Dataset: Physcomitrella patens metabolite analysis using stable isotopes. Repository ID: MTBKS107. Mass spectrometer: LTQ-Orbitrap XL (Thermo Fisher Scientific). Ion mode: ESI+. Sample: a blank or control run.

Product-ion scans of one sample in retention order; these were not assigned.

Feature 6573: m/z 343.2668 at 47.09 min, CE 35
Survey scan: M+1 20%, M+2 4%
strong (>30%): 325.225
medium (5-30%): 109.118 111.139 123.059 137.171 175.082 249.291 298.335 301.232
weak (<5%): 146.188 151.076 157.190 163.161 165.156 178.958 207.025 229.113 241.245 245.016 254.985 258.986 269.175 270.991 279.125 284.212 297.183 301.981 302.973 307.274 326.158 327.940

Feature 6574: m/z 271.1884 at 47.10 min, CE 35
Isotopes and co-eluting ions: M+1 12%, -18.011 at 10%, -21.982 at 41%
strong (>30%): 253.018
medium (5-30%): 229.932 242.929 262.295
weak (<5%): 98.045 112.906 123.152 125.115 133.025 147.160 149.052 154.948 164.968 167.139 168.972 171.034 177.215 185.072 190.904 195.133 196.884 199.071 201.244 207.080 208.833 211.208 213.057 217.257 227.264 228.776 236.965 241.178 244.048 254.013 258.854 269.266

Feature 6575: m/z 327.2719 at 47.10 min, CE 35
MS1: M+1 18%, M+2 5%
strong (>30%): 309.298
medium (5-30%): 213.130 227.187 249.234 291.208
weak (<5%): 109.094 129.122 131.028 143.063 145.047 151.137 155.164 157.093 171.197 173.214 197.245 209.256 215.056 228.191 229.290 239.256 242.924 251.026 253.014 258.897 263.246 265.123 267.223 269.222 272.930 281.309 299.358

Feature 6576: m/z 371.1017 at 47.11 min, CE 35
strong (>30%): 355.069
weak (<5%): 147.102 325.252 326.219 353.263

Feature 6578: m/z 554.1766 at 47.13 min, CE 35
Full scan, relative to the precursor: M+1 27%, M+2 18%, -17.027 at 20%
strong (>30%): 371.023
medium (5-30%): 507.220 518.701 534.674 535.627 536.396 537.206
weak (<5%): 209.112 219.139 223.029 267.166 323.382 331.289 379.048 423.223 444.032 445.119 455.369 462.924 464.172 481.131 489.477 490.341 491.182 493.181 505.361 506.253 508.318 509.186 513.854 517.144 522.146 523.039 524.408 544.353

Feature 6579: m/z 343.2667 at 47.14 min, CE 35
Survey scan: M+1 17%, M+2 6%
strong (>30%): 325.214
medium (5-30%): 111.099 301.209
weak (<5%): 137.149 150.993 160.885 175.110 207.241 243.135 247.077 249.188 255.052 258.920 282.860 297.184 298.196 301.871 307.198 320.041 326.927

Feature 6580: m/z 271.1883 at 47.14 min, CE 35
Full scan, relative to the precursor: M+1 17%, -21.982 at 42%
strong (>30%): 253.111
medium (5-30%): 148.985 165.063 171.011 183.142 211.209 213.067 215.215 225.232 235.016 250.297
weak (<5%): 99.136 115.036 117.140 119.083 121.080 123.141 129.137 143.153 147.068 153.161 159.122 160.847 167.093 179.206 207.224 217.246 227.901 229.151 230.177 236.195 238.929 250.902 254.226 262.744 269.058

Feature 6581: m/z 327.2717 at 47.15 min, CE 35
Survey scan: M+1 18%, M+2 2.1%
strong (>30%): 309.322
medium (5-30%): 249.235 250.986
weak (<5%): 95.014 109.120 110.980 117.141 129.046 143.168 151.058 153.193 155.153 157.072 165.213 169.149 171.137 174.856 183.094 184.974 199.234 213.246 215.021 227.120 228.236 230.900 233.180 238.999 247.123 253.227 266.926 269.217 281.064 285.275 285.888 291.174 299.208

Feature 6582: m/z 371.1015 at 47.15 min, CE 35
strong (>30%): 355.118
weak (<5%): 325.015 352.328 353.280

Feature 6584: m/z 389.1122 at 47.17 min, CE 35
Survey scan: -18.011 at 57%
strong (>30%): 296.926
medium (5-30%): 135.104 149.025 223.107 370.981
weak (<5%): 119.109 133.131 136.133 137.038 151.148 167.044 281.147 325.230 342.153 343.026 357.214 372.108

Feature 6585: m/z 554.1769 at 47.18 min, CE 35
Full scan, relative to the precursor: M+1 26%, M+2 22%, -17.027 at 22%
strong (>30%): 370.996 491.457 519.169 535.361 536.368
medium (5-30%): 259.304 284.242 335.267 391.094 392.389 406.431 410.466 437.284 438.472 462.137 465.338 467.703 473.104 480.904 482.162 494.307 495.416 496.317 509.111 511.217 518.512 524.333 525.914 537.273
weak (<5%): 177.901 212.245 314.756 323.379 353.259 409.266 459.180

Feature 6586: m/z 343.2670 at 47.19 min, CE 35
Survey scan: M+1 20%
strong (>30%): 325.242
medium (5-30%): 109.062 111.142 123.072 137.068 163.182 175.110 249.290 274.991 297.074 301.224 302.072 307.155
weak (<5%): 133.179 135.110 157.111 161.152 165.207 173.063 183.114 185.040 213.220 215.036 240.861 255.028 258.018 258.974 269.267 271.198 279.808 283.287 287.154 298.195 304.961 334.025

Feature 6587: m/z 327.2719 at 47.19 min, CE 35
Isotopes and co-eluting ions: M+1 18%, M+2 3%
strong (>30%): 309.190
medium (5-30%): 213.112 249.249
weak (<5%): 115.023 123.036 129.026 131.105 133.146 141.141 142.987 145.110 155.093 161.047 169.136 171.155 185.135 195.167 211.154 215.197 225.065 227.248 229.080 233.120 239.218 245.185 250.983 253.175 259.013 281.240 285.835 291.138 296.784 299.257 318.965

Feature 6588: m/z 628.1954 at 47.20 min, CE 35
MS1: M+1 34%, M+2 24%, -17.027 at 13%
strong (>30%): 355.047 370.944 444.929 610.312
medium (5-30%): 222.996 266.867 353.270 389.231 415.150 429.476 465.252 527.460 546.512 549.319 581.908 591.886 592.679 593.687 596.264 618.882
weak (<5%): 239.982 241.035 263.177 295.156 315.976 369.344 387.792 427.296 454.535 469.535 525.217 529.364 539.725 595.240 597.377 611.056

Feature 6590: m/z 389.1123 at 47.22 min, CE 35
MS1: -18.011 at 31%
strong (>30%): 297.016
medium (5-30%): 149.140 166.972 370.984
weak (<5%): 133.134 135.032 136.995 223.096 281.165 325.163 342.720 353.187 372.229

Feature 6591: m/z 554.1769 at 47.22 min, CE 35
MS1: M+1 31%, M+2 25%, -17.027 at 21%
strong (>30%): 370.956 507.027 509.492 512.454 519.007 535.456 536.308
medium (5-30%): 191.144 227.152 277.187 278.155 292.959 322.251 323.945 339.331 362.376 377.380 408.042 409.148 411.217 420.394 466.563 483.007 486.105 490.472 493.296 494.896 495.510 500.279 505.360 508.040 518.257 522.860 523.638 533.541 537.218

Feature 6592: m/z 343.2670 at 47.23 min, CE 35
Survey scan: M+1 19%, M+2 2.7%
strong (>30%): 325.235
medium (5-30%): 109.061 137.129 175.100 249.282 297.968 301.201 301.842 307.287
weak (<5%): 124.950 147.136 151.066 158.972 161.211 163.198 170.985 185.196 215.210 228.806 247.276 253.207 255.137 267.036 274.910 278.969 283.293 292.956 297.164 313.813 325.856 329.154

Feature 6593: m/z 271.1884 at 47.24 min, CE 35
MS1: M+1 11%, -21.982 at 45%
strong (>30%): 253.210
medium (5-30%): 137.036 161.186 165.119 211.024 213.138 225.158 227.222 235.285 243.055 259.215
weak (<5%): 93.080 97.004 100.963 105.007 111.078 112.963 115.055 146.929 163.026 167.175 174.844 177.203 191.223 197.219 198.889 214.821 217.220 226.185 230.199 236.147 241.075 254.050

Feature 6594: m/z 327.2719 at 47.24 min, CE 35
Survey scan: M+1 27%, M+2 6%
strong (>30%): 309.228
medium (5-30%): 155.115 227.219 281.136
weak (<5%): 95.098 96.970 111.042 114.984 129.060 131.084 136.977 143.097 153.120 157.143 169.053 171.023 199.137 211.224 213.228 215.170 229.181 230.970 233.112 239.276 241.240 243.028 247.302 248.735 251.029 258.913 267.144 269.058 285.794 291.286 299.259 310.240

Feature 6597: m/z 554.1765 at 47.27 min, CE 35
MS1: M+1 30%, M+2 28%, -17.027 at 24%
strong (>30%): 370.888 509.017 518.621 535.405 536.266
medium (5-30%): 243.187 272.215 284.931 307.290 336.673 339.130 355.000 409.754 434.040 435.110 437.221 438.216 444.388 463.319 473.229 475.742 480.250 487.387 489.687 491.296 492.441 493.537 494.348 496.284 503.967 507.802 512.956 519.311 526.548 537.144 545.444

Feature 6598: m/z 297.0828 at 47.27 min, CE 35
strong (>30%): 281.072
medium (5-30%): 279.216
weak (<5%): 261.261

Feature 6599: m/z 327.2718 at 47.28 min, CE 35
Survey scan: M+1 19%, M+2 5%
strong (>30%): 309.276
medium (5-30%): 213.237 249.220
weak (<5%): 97.132 123.153 129.115 131.098 141.134 143.010 144.986 153.033 155.015 169.167 171.062 194.934 199.143 210.991 215.067 227.059 233.163 241.119 245.150 250.882 253.115 258.941 267.300 269.253 281.174 284.216 285.354 291.338 307.082

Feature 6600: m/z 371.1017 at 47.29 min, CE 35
strong (>30%): 355.086
weak (<5%): 259.130 325.102 352.375 353.204

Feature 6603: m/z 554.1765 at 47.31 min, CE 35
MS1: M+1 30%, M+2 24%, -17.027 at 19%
strong (>30%): 370.979 518.820 535.191 536.397 537.424
medium (5-30%): 186.988 255.010 268.745 323.338 324.860 329.017 342.221 347.236 351.272 355.170 363.061 393.307 417.174 445.654 451.483 455.470 462.785 479.473 491.456 492.581 493.445 495.959 504.724 508.459 509.601 523.271 529.460 539.866
weak (<5%): 395.434 487.343 517.223

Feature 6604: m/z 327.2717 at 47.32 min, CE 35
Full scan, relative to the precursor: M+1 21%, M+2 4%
strong (>30%): 309.235
medium (5-30%): 129.050 213.197 227.064 249.145 250.990 281.124 285.814 291.305
weak (<5%): 95.096 111.065 118.906 123.105 131.013 133.175 137.163 139.068 141.132 145.160 155.070 157.027 169.086 170.990 183.215 185.142 199.248 211.094 223.032 233.082 239.063 243.119 253.144 259.078 266.961 299.318 310.045

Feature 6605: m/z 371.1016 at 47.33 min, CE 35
strong (>30%): 355.087
weak (<5%): 325.018 352.285 353.327

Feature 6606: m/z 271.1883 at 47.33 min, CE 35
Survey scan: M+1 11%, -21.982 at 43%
strong (>30%): 253.107
medium (5-30%): 123.112 147.064 155.983 206.985 211.097 213.197 215.187 225.209 229.045 235.188 254.970
weak (<5%): 82.883 100.991 109.143 111.045 113.131 125.019 126.871 135.049 155.151 159.032 163.159 165.128 169.202 173.800 180.936 189.070 198.998 201.115 219.187 223.883 230.129 237.070 253.777 269.165

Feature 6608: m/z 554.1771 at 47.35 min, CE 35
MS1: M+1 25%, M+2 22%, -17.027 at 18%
strong (>30%): 371.050
medium (5-30%): 518.802 534.942 535.671 536.381
weak (<5%): 181.230 185.058 206.985 267.325 296.984 363.201 381.311 387.422 390.398 423.379 426.090 433.394 445.132 455.792 465.349 473.190 483.150 488.565 491.190 492.270 493.151 495.134 505.212 507.272 508.239 509.078 511.904 517.525 537.440 539.139 552.367

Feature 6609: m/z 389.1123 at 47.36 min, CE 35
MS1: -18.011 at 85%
strong (>30%): 297.071 371.365
medium (5-30%): 119.011 135.062 136.106 137.168 148.896 166.987 281.245 326.201 344.029 346.652 353.199 373.112
weak (<5%): 113.107 133.116 151.064 152.857 165.119 166.102 193.201 203.216 215.115 217.205 221.258 223.105 255.242 311.193 325.238 342.917 345.294 348.285 354.431 357.242 374.091 386.983

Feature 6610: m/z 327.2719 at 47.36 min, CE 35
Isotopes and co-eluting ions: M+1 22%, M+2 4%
strong (>30%): 309.283
medium (5-30%): 213.236 249.217 291.099
weak (<5%): 95.070 101.118 118.124 129.147 131.007 133.001 143.174 151.196 157.205 169.148 199.140 201.099 214.938 227.180 228.247 229.132 250.820 253.216 256.899 258.883 267.207 269.034 281.225 319.193

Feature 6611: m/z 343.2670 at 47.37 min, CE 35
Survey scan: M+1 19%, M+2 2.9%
strong (>30%): 325.195
medium (5-30%): 109.129 111.126 137.119 163.059 175.195 249.282 297.188 298.129 301.238
weak (<5%): 133.145 181.105 183.159 186.138 187.225 203.179 205.244 215.168 227.236 236.859 240.303 247.215 251.104 259.181 275.003 283.198 306.957 315.269 316.877 326.304 327.066

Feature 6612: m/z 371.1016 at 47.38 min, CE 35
strong (>30%): 355.137
weak (<5%): 147.078 258.928 325.191 352.374 353.236

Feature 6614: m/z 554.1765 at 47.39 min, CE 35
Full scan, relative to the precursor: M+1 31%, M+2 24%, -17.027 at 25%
strong (>30%): 370.956
medium (5-30%): 518.802 534.881 535.813 536.700
weak (<5%): 191.123 223.143 296.708 297.317 355.023 388.023 407.177 465.419 473.155 475.769 479.174 489.047 491.366 492.436 494.444 496.250 505.241 506.378 507.323 508.086 517.488 533.719

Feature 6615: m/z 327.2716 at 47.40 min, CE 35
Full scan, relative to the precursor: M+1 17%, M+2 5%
strong (>30%): 309.266
medium (5-30%): 213.163 227.225 249.306
weak (<5%): 95.071 97.032 111.116 122.947 129.034 131.116 143.001 144.967 155.118 164.975 169.031 181.233 183.185 185.067 197.233 199.140 209.174 211.195 215.085 229.228 250.917 253.309 258.940 267.204 269.202 273.343 281.232 285.231 285.958 291.214 295.227 298.194

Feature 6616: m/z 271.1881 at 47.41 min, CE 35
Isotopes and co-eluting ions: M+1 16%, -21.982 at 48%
strong (>30%): 253.210
medium (5-30%): 109.133 225.121 235.148 251.935 258.738
weak (<5%): 79.074 113.133 123.031 135.041 136.939 147.109 161.154 171.072 175.200 179.038 187.220 193.030 195.046 197.042 199.118 203.211 211.071 212.223 215.097 229.073 230.032 250.728 254.174 254.901 261.849

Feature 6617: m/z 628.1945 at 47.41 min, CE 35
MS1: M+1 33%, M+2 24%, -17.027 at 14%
strong (>30%): 355.205 371.087 444.833 609.301 610.156
medium (5-30%): 188.942 207.139 223.145 280.971 335.357 341.748 373.416 374.215 375.303 401.209 404.230 412.233 437.246 463.279 505.269 525.292 547.033 565.360 574.072 581.907 592.529 611.079
weak (<5%): 210.165 267.068 340.245 347.162 423.719 429.149 468.407 497.458 564.626

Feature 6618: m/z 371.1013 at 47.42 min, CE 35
strong (>30%): 355.065
weak (<5%): 335.344 352.393 353.374

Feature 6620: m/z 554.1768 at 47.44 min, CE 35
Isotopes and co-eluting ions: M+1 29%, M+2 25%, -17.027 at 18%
strong (>30%): 371.065 536.129
medium (5-30%): 370.420 518.704 534.903 537.242
weak (<5%): 191.040 280.943 295.236 296.881 354.782 381.055 385.422 394.721 405.391 409.191 420.682 435.186 441.449 449.198 451.278 465.307 476.953 491.309 493.349 495.249 497.570 506.262 507.223 508.382 509.255 510.066 512.967 517.336 519.491 525.291

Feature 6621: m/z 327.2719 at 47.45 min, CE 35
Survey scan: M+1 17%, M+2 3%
strong (>30%): 309.263
medium (5-30%): 213.214 227.127 249.254 281.324 291.317
weak (<5%): 95.044 111.132 117.081 121.156 123.163 129.030 131.072 133.102 143.087 153.054 155.013 161.187 169.122 171.108 185.050 191.163 193.109 199.194 215.086 229.234 233.222 239.039 251.028 253.169 259.035 267.273 269.125 273.161 285.955 299.259

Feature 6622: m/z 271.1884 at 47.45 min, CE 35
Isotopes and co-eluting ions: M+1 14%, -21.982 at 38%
strong (>30%): 253.204
medium (5-30%): 183.211 201.126 211.188 213.095 215.190 225.011 226.977 230.232 235.274 239.162 243.196 250.753
weak (<5%): 113.114 120.991 122.154 127.148 133.047 141.138 144.190 155.097 170.841 175.101 177.199 185.061 189.145 193.150 198.842 208.946 229.190 237.190 241.275 247.805 255.205 255.862
